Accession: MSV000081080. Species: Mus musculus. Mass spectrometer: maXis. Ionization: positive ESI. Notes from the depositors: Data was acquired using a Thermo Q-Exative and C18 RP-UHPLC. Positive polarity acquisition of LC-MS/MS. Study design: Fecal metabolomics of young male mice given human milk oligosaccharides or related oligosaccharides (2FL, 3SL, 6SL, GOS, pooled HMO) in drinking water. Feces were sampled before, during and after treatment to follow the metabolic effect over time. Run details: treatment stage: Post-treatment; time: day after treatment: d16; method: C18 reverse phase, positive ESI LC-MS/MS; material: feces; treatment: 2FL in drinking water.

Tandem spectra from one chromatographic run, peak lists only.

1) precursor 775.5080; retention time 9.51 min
117.085	78
157.115	36
175.126	40
234.169	34
331.192	42
389.232	100
447.270	63
505.310	93
563.347	78
564.350	54
621.389	48
679.420	61
737.463	62
751.787	52

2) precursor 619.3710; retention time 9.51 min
117.083	8
361.159	5
415.956	5
447.274	5
455.964	6
475.964	5
477.967	5
482.280	5
539.977	17
557.989	7
563.347	5
595.700	5
606.359	5
619.373	100

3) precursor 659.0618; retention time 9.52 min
89.050	2
117.082	3
157.091	2
177.096	2
313.178	2
403.217	2
453.241	2
563.338	2
614.530	2
621.377	2
639.368	2
654.381	2
656.894	2
659.062	100

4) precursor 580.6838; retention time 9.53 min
102.080	3
117.085	5
313.176	3
351.198	4
405.211	3
447.264	5
453.271	3
467.271	3
505.298	4
535.317	3
563.342	3
564.337	3
575.171	3
580.682	100

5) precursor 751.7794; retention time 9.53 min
117.083	3
144.068	2
548.302	3
563.346	2
639.333	2
703.428	2
707.425	3
708.098	4
708.411	3
719.725	3
749.453	8
749.947	5
750.035	2
751.779	100

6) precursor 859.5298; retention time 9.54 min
175.122	2
197.100	2
206.123	2
387.208	2
447.259	2
477.273	2
563.341	2
709.422	2
786.489	2
815.128	2
815.145	2
815.474	2
834.805	2
859.530	100

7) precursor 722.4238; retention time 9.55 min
177.100	2
389.207	3
391.200	2
410.222	5
475.264	2
548.306	2
653.353	2
673.730	3
674.063	3
719.395	2
719.667	2
719.737	3
720.397	2
722.424	100

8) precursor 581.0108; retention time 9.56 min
87.042	4
144.068	4
153.074	4
313.172	6
372.217	5
380.225	5
389.214	5
410.236	4
447.257	9
454.354	4
482.269	5
531.806	4
579.308	23
581.010	100

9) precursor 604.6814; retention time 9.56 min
92.975	4
146.080	4
371.212	4
375.173	4
390.221	4
409.237	5
433.209	6
438.238	4
447.258	13
505.301	4
549.286	5
586.029	5
590.522	4
604.681	100

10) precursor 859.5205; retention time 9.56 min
117.080	3
157.091	4
205.123	3
419.222	3
505.300	3
679.397	3
799.461	3
800.466	3
800.815	3
801.150	5
814.803	5
815.146	7
815.465	4
859.520	100

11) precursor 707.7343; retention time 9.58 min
117.078	3
158.945	2
361.180	2
410.220	2
430.231	2
446.240	2
449.228	3
475.259	2
653.359	2
659.029	3
659.379	2
704.712	2
705.393	3
707.734	100

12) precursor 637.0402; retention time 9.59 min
117.078	100
371.210	78
374.188	95
377.177	70
389.213	74
403.704	73
409.224	56
432.227	61
447.247	90
461.247	58
490.268	57
505.279	66
548.299	64
635.023	64

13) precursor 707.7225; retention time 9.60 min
117.076	2
133.070	2
186.102	2
189.080	2
197.090	2
315.140	2
389.201	2
419.214	2
446.233	2
454.225	2
477.252	2
505.272	2
705.027	3
707.721	100

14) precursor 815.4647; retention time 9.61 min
97.055	1
99.071	1
117.076	2
157.104	1
186.103	1
233.149	1
389.208	2
447.240	3
505.279	2
563.311	1
621.342	2
679.379	2
761.083	1
815.466	100

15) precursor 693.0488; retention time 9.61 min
115.062	3
175.113	3
177.090	2
391.185	2
419.216	2
548.303	2
644.351	2
651.346	2
672.683	2
676.104	2
690.357	2
690.400	2
691.372	2
693.047	100

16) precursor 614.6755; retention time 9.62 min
108.076	4
115.062	4
117.077	3
233.147	3
331.175	3
350.682	3
389.206	4
391.187	3
417.205	3
433.229	2
449.218	4
505.285	3
565.293	3
614.674	100

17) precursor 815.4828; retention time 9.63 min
117.080	1
157.086	1
186.106	1
389.218	1
447.249	3
448.262	1
505.285	2
563.325	2
621.360	2
679.396	2
737.427	1
770.769	1
771.103	1
815.485	100

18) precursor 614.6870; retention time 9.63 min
108.076	3
115.064	2
117.081	3
331.183	3
389.219	2
390.216	2
419.224	2
429.245	2
447.250	3
505.285	3
535.290	2
547.301	2
563.323	2
614.686	100

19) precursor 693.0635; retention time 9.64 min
99.069	2
117.079	2
133.073	2
333.159	2
393.178	2
447.242	2
519.274	2
526.297	2
637.340	2
675.621	2
690.040	2
690.390	2
690.402	2
693.063	100

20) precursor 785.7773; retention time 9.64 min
117.081	3
133.076	3
151.072	3
177.093	3
396.203	2
454.245	2
577.314	2
579.316	2
727.377	2
731.405	3
736.754	3
737.082	4
738.738	4
785.779	100

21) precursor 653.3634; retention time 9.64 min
103.030	6
117.081	6
133.072	6
157.109	6
313.165	5
331.184	5
388.200	5
521.233	5
563.323	5
621.359	6
629.355	15
629.696	10
634.697	8
653.363	100

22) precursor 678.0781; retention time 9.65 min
99.073	2
117.085	3
389.227	2
391.209	2
395.716	2
410.237	2
445.751	2
446.765	2
447.264	2
475.282	2
477.272	2
675.395	3
675.901	4
678.078	100

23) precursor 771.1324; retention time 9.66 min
117.084	4
133.078	3
349.168	3
425.243	2
504.813	2
541.318	3
693.071	3
709.427	3
717.416	3
717.768	2
722.430	3
722.767	2
769.437	3
771.132	100

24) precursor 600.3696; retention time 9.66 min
87.040	3
108.078	2
175.126	3
347.187	5
361.198	3
366.211	3
389.222	3
409.248	3
433.257	3
447.265	3
481.284	2
505.304	4
521.300	2
600.368	100

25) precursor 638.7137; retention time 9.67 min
117.083	8
303.124	8
366.209	5
380.219	5
389.225	5
411.725	5
424.227	5
447.275	6
505.302	5
614.705	14
615.035	9
615.381	5
619.362	5
638.712	100

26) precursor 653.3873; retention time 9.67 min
175.121	8
331.183	7
395.229	6
410.746	6
438.251	6
439.247	6
446.267	8
496.292	6
548.313	7
621.376	7
629.717	7
631.704	6
634.382	7
653.385	100

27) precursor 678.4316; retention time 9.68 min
117.087	3
375.220	2
389.242	1
433.266	1
447.278	2
461.262	1
491.297	2
505.318	2
675.414	1
675.664	1
675.717	1
675.922	2
676.419	1
678.431	100

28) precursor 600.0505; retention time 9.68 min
117.086	3
175.126	3
331.199	3
361.215	2
380.236	2
389.237	3
419.243	3
447.278	3
482.296	3
491.306	2
535.323	2
563.362	2
593.363	2
600.049	100

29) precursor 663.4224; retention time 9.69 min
115.072	2
117.091	2
177.106	3
233.168	3
388.246	2
389.238	3
417.251	2
419.248	2
424.254	2
477.277	2
615.058	2
660.737	2
661.054	4
663.422	100

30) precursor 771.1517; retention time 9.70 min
117.086	2
133.085	4
144.074	3
373.230	2
416.234	2
453.267	3
527.312	3
556.828	2
722.460	4
725.446	2
727.122	3
768.828	2
769.159	3
771.153	100

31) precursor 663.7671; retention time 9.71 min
87.043	2
108.083	3
115.072	1
117.088	2
361.216	2
374.226	2
421.235	2
439.776	2
446.273	2
447.287	2
621.411	2
660.743	2
661.434	1
663.765	100

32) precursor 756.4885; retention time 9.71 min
117.087	3
157.118	2
175.129	2
377.212	2
389.723	2
439.271	2
453.256	2
483.808	2
498.295	2
521.320	2
702.445	2
753.459	2
753.508	2
756.490	100

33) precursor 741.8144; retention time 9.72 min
133.084	2
345.201	2
349.179	3
403.244	3
419.257	2
461.287	2
468.291	3
692.782	2
693.120	2
693.445	2
693.782	2
711.443	2
739.476	3
741.814	100

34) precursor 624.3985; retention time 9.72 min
381.221	5
393.959	5
415.964	6
447.283	7
455.983	7
467.320	5
475.991	7
477.983	6
539.997	10
558.011	11
600.393	8
604.750	5
622.021	100
624.399	90

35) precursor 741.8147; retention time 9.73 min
117.089	2
133.083	2
175.129	2
425.261	2
439.766	2
454.274	2
460.289	2
463.285	2
497.305	2
548.352	2
565.345	2
678.434	2
693.119	2
741.814	100

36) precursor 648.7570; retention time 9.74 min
108.084	2
117.089	3
175.127	3
233.176	3
377.205	2
389.249	3
410.255	2
446.275	2
447.287	3
554.362	2
563.376	2
621.415	3
623.385	2
648.756	100

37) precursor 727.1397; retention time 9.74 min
133.084	3
333.192	2
419.269	2
475.294	1
476.289	1
577.378	2
678.437	3
678.769	3
679.113	2
679.454	2
710.467	2
724.452	2
725.449	2
727.139	100

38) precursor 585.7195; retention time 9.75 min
87.044	4
117.089	3
375.234	3
380.239	2
390.244	2
431.269	2
433.267	3
447.287	3
491.309	2
505.326	4
549.346	3
563.374	3
584.119	2
585.718	100

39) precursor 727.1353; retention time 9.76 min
115.072	2
133.084	2
363.190	2
374.225	2
417.254	1
424.269	2
439.271	2
445.275	2
454.268	2
463.275	2
651.418	3
673.101	2
678.436	2
727.135	100

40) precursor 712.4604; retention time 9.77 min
117.088	3
133.084	2
359.714	2
381.226	2
417.756	3
477.284	2
519.829	2
663.760	3
664.099	2
695.443	2
709.441	2
709.776	2
710.112	2
712.458	100

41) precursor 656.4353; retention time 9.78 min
117.088	100
175.129	66
261.122	77
331.207	64
374.222	78
389.244	65
403.742	68
432.262	90
435.248	75
447.280	86
461.285	74
505.322	72
634.072	63
634.754	80

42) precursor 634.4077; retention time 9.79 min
117.087	4
175.125	4
373.227	3
389.240	4
409.253	2
447.280	4
505.320	3
563.353	3
621.395	2
631.639	6
631.889	5
632.136	2
632.393	2
634.407	100

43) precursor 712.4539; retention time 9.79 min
175.127	2
388.221	1
389.238	2
446.274	1
447.273	2
483.287	1
504.306	1
579.352	1
658.072	1
658.407	1
663.425	2
664.100	2
709.435	2
712.454	100

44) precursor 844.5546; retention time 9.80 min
117.087	2
175.129	1
186.117	2
389.239	2
447.281	3
563.355	2
621.393	2
679.438	2
737.480	2
790.164	3
790.502	4
790.832	3
791.158	2
844.556	100

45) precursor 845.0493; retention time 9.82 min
157.098	1
447.274	3
505.315	2
563.357	3
621.392	2
737.474	2
790.157	3
790.492	4
790.825	5
791.164	3
795.512	1
819.833	1
843.545	3
845.050	100

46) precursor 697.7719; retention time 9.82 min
108.081	3
115.071	2
117.085	4
133.080	2
175.128	2
347.186	3
389.243	2
447.265	2
463.268	2
475.290	2
643.728	2
649.068	2
695.414	2
697.771	100

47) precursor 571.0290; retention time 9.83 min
80.063	2
117.087	4
133.082	2
175.127	2
184.884	3
380.234	4
389.235	5
390.243	2
409.255	2
447.274	4
448.276	2
505.316	3
563.355	3
571.028	100

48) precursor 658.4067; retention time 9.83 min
117.084	7
175.127	7
371.223	4
389.233	10
447.273	5
505.311	6
506.312	5
576.353	5
621.397	6
634.060	15
634.401	19
634.737	6
656.899	6
658.404	100

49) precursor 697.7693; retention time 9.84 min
175.125	2
177.107	2
186.117	1
233.165	2
313.186	1
371.223	1
380.224	1
389.234	1
505.327	1
563.352	1
663.735	1
681.409	2
695.422	2
697.769	100

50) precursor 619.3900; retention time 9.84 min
108.081	2
117.084	3
380.726	2
389.236	3
419.244	2
429.270	2
447.276	3
477.974	2
505.314	3
539.984	5
563.351	3
593.355	2
603.374	2
619.388	100

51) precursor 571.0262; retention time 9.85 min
117.084	4
162.986	2
233.165	3
313.179	2
390.246	2
409.252	2
438.268	3
447.273	5
467.790	2
505.314	5
524.817	2
525.323	3
563.354	3
571.027	100

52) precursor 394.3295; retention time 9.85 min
106.059	2
134.092	24
135.094	4
148.105	1
287.349	1
292.348	1
295.213	2
322.240	4
323.245	4
324.250	2
336.283	2
349.225	1
355.236	1
394.330	100

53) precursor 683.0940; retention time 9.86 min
108.079	3
117.086	2
133.079	2
177.103	3
186.119	2
388.226	2
389.234	3
405.227	3
445.259	2
491.284	2
504.807	2
679.412	2
680.440	2
683.094	100

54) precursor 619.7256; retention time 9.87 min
313.190	2
389.235	3
395.231	2
409.248	3
424.258	2
447.277	2
448.280	2
477.972	2
505.317	2
535.318	2
539.990	6
557.994	2
563.359	3
619.726	100

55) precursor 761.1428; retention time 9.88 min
87.040	2
133.080	2
418.241	3
439.259	2
447.256	2
504.296	2
507.294	3
712.105	4
712.444	5
712.777	5
713.114	3
725.437	2
741.452	2
761.144	100

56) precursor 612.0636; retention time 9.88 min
117.086	85
331.197	55
366.214	67
371.223	64
380.233	84
389.231	62
395.239	80
419.247	65
424.251	86
438.277	85
447.274	92
453.273	100
482.293	61
609.371	81

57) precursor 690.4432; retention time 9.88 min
117.087	61
151.077	67
157.113	69
175.126	79
177.105	59
389.235	80
396.225	100
425.245	82
454.765	94
483.282	99
505.314	64
512.304	76
668.088	64
688.085	68

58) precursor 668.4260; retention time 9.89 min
108.082	3
115.071	3
117.085	2
157.117	2
331.197	2
371.228	2
389.242	3
395.238	2
424.260	2
445.269	2
478.287	2
505.314	2
620.072	2
668.426	100

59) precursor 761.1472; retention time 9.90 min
117.085	2
349.178	2
374.212	2
389.235	3
476.283	2
505.303	2
563.357	2
712.123	2
712.782	3
713.115	2
739.455	2
757.786	2
758.478	2
761.148	100

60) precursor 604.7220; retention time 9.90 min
117.088	3
186.114	3
233.161	2
255.149	2
313.190	3
331.198	4
373.225	2
375.221	4
390.242	3
402.741	2
447.280	2
491.303	3
505.318	3
604.721	100

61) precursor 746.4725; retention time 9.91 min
115.070	2
117.086	2
133.082	2
151.075	2
177.110	2
388.240	2
389.233	2
410.742	2
461.267	2
697.445	2
697.773	3
698.116	5
698.444	2
746.473	100

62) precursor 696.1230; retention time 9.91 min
117.085	31
331.197	29
389.240	66
409.252	45
447.276	54
454.267	41
505.318	43
563.358	39
570.348	45
679.438	54
692.428	77
692.766	100
693.104	69
693.437	67

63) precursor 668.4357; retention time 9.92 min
117.088	2
186.117	2
380.243	1
389.241	2
410.249	2
419.254	2
447.283	2
453.283	1
468.790	1
505.322	3
525.332	1
563.369	1
565.352	2
668.434	100

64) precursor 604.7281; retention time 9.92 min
157.119	3
313.197	3
317.188	2
371.234	3
373.226	2
389.243	6
433.269	2
447.283	4
448.281	2
461.284	2
505.325	3
549.352	2
563.359	4
604.728	100

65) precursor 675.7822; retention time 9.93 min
117.089	76
319.169	61
374.221	62
380.238	74
389.242	63
403.236	67
432.261	90
438.281	50
447.283	100
461.280	71
461.780	49
490.300	73
505.321	59
653.419	73

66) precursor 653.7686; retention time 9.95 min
87.044	2
108.084	2
117.091	3
175.130	3
361.212	2
389.248	2
391.230	2
417.259	2
419.255	2
449.272	2
463.287	2
505.330	2
563.367	2
653.767	100

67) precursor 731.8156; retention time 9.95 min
99.080	2
117.089	2
186.123	2
377.215	2
417.768	2
479.279	2
483.299	2
490.304	2
624.384	1
677.442	2
682.779	2
683.123	5
683.787	2
731.814	100

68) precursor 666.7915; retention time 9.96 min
117.090	61
389.247	63
391.229	44
409.265	43
410.255	67
439.278	43
439.772	46
447.291	100
497.320	40
505.331	48
563.373	58
621.410	48
663.764	73
664.111	39

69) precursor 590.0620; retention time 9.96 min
108.083	3
331.207	3
351.213	3
371.238	4
389.251	6
390.249	2
409.257	4
439.278	3
447.291	3
448.297	3
496.822	4
505.322	4
587.385	3
590.060	100

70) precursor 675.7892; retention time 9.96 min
117.089	53
133.083	58
351.223	48
374.222	58
389.246	49
403.245	53
447.288	64
461.287	63
490.301	50
505.333	48
653.427	100
653.768	92
654.099	54
673.116	56

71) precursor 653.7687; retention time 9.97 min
108.086	2
175.135	2
186.122	1
233.170	2
389.248	3
405.238	1
417.264	1
437.272	1
446.283	2
447.287	3
460.290	1
505.332	1
563.372	2
653.768	100

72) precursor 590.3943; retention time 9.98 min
87.044	3
117.087	3
233.168	2
313.192	3
331.214	3
389.249	3
390.250	2
409.262	2
447.288	2
448.303	2
505.332	3
563.375	6
587.646	3
590.395	100

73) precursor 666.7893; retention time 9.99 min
117.089	67
177.114	48
233.174	53
389.248	74
438.279	55
447.289	66
449.264	54
467.305	61
505.332	83
526.332	60
563.373	76
663.102	98
663.431	80
663.768	100

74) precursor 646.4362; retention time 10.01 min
117.089	91
157.102	100
380.241	89
389.246	89
405.242	68
409.258	58
417.258	73
438.285	71
446.283	90
447.287	97
504.320	80
504.820	69
505.326	58
533.341	61

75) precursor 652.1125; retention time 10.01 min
117.089	70
157.120	69
347.199	92
388.235	100
389.246	52
409.264	58
446.280	88
446.783	50
447.287	81
448.291	51
505.332	64
621.418	87
637.406	51
649.432	70

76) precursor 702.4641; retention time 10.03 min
117.090	2
133.084	2
233.171	2
374.221	1
417.261	1
446.272	2
475.303	2
477.295	1
504.317	2
653.433	2
653.769	3
654.429	2
699.469	2
702.462	100

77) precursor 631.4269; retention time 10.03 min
117.088	70
175.128	55
313.197	55
361.215	72
366.228	62
380.241	54
389.244	100
409.264	51
419.256	72
424.769	74
438.281	66
447.289	59
482.306	49
511.328	58

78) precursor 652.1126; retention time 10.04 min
115.075	64
359.220	57
380.247	66
389.248	100
409.256	88
445.268	60
446.779	61
447.286	59
505.333	54
533.841	54
648.421	96
648.756	85
649.088	54
649.666	65

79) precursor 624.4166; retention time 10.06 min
108.088	4
115.075	3
117.087	7
380.245	4
389.246	4
438.284	5
447.291	3
448.298	3
475.994	4
505.334	3
540.000	8
621.404	3
622.023	40
624.414	100

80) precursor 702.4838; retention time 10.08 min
115.076	1
151.090	1
377.223	1
389.261	1
432.273	1
435.261	1
447.301	1
468.304	1
505.341	2
551.352	1
563.387	1
621.431	1
679.473	1
702.484	100

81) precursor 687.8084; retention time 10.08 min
177.118	2
197.116	1
233.183	2
388.249	1
389.258	2
419.285	1
468.312	2
504.330	2
505.342	2
563.386	1
639.111	2
665.455	1
679.466	1
687.809	100

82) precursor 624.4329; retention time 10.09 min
117.095	2
389.262	2
433.284	2
447.303	4
478.003	2
496.837	2
540.020	3
549.366	3
563.382	3
607.420	2
621.430	3
622.042	18
622.424	2
624.432	100

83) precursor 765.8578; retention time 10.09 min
133.088	3
157.125	3
381.239	2
391.240	2
425.264	3
687.467	3
702.138	2
711.473	2
716.828	5
717.162	5
717.490	2
718.165	3
763.182	2
765.860	100

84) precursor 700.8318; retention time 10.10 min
117.094	45
389.257	48
409.273	47
438.792	48
447.301	65
461.300	57
505.343	51
519.845	47
696.803	44
697.138	91
697.475	100
697.806	81
698.495	64
698.994	48

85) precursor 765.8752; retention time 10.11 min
99.085	2
117.097	2
319.185	2
419.280	2
535.362	2
549.378	2
577.402	2
687.483	2
687.816	2
702.501	2
711.485	2
717.177	5
717.512	4
765.875	100

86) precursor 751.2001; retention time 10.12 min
133.091	2
177.122	2
347.217	2
395.267	2
446.299	2
482.834	2
637.437	2
702.166	6
702.497	7
702.834	5
703.168	4
703.492	2
704.165	2
751.200	100

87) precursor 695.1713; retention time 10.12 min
374.241	81
380.257	50
389.265	66
403.267	58
438.298	49
447.315	51
461.307	55
461.809	56
496.352	51
519.353	66
548.377	56
672.810	81
673.144	100
693.487	70

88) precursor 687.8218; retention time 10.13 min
381.249	1
389.264	2
409.278	1
410.270	1
417.277	1
438.301	1
447.309	2
468.316	1
496.350	1
505.354	1
526.862	1
621.436	2
679.484	1
687.823	100

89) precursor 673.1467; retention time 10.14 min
117.095	2
389.268	2
409.279	1
417.275	2
438.301	2
446.306	1
447.304	3
467.327	1
475.324	1
505.350	2
563.400	1
621.438	1
671.456	1
673.146	100

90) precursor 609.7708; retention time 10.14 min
87.050	2
108.089	2
117.094	3
331.215	2
371.255	2
380.262	2
389.266	4
409.282	2
438.303	4
447.314	3
505.353	3
563.399	3
564.399	2
609.769	100

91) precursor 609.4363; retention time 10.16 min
117.096	2
273.180	1
313.212	2
380.262	2
389.267	3
390.269	1
409.282	2
438.301	1
447.308	3
467.329	2
467.828	1
505.352	2
563.400	2
609.436	100
